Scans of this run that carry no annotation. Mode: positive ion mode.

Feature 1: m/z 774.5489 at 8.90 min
strong (>30%): 774.544
medium (5-30%): 184.074
weak (<5%): 157.057 174.134 203.056 267.049 288.155 433.128 517.273 603.302 613.507 717.552 770.542 771.502

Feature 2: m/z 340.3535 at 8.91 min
strong (>30%): 102.090 110.000 121.096 184.068 213.140 214.228 240.240 285.194

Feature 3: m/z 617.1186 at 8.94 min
strong (>30%): 617.119
medium (5-30%): 149.133 159.114 208.028 208.127 227.039 301.057 356.068 357.065 358.067 397.283 475.980 478.362 540.017

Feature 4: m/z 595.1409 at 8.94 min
strong (>30%): 223.066 225.042 281.052 299.061 300.062 355.070
medium (5-30%): 207.034 227.043 266.999 268.976 282.050 297.078 301.051 357.065

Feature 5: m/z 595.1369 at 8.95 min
strong (>30%): 223.065 224.063 225.042 266.995 281.050 285.005 299.062 355.073
medium (5-30%): 147.063 207.036 226.047 300.060 356.067 357.076

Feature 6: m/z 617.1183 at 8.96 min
strong (>30%): 617.115
medium (5-30%): 136.089 163.108 193.124 226.039 284.171 300.067 341.176 366.945 434.949 445.312 457.979 473.341 615.461

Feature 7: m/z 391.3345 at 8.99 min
strong (>30%): 109.102 137.130 157.097 169.100 183.119 205.158 211.144 225.161 253.193 268.179 391.335
medium (5-30%): 197.134 209.134 224.142

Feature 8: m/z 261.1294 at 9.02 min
strong (>30%): 261.128
medium (5-30%): 108.088 156.023 162.133 199.094 199.119 203.055 215.152

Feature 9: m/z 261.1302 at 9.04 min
strong (>30%): 261.128
medium (5-30%): 110.940 123.092 167.071 178.057 188.092 259.159

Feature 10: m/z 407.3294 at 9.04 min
strong (>30%): 195.118 227.142 251.175 407.334
medium (5-30%): 109.101 159.119 214.133 223.150 241.162 256.174 266.203 267.167 298.232 311.234

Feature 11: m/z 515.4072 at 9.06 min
strong (>30%): 179.139 343.264 349.276
medium (5-30%): 107.076 180.142 229.122 230.104 273.189 342.254 344.236 344.266 350.276 351.274 513.396

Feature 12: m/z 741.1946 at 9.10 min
strong (>30%): 149.044 239.096 281.050 299.061 341.019 359.027 415.038
medium (5-30%): 167.053 221.084 225.042 282.048 300.061 355.067 429.088

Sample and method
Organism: Oculina patagonica
Mass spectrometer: maXis
Study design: Oculina patagonica corals and the pathogens Vibrio mediterranei and Vibrio coralliilyticus were studied alone and together, in petri-dish cultures and in coral experiments at 20 and 28 °C. Corals were uninfected, infected, or exposed to vibrios enclosed in dialysis membranes. The aim was to see how Vibrio competition changes coral metabolomes.
Run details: method: C18 reversed phase, ESI positive, maXis Q-TOF; material: coral tissue; setting: 20 °C; treatment: coral with the two vibrios in the same membrane
Title: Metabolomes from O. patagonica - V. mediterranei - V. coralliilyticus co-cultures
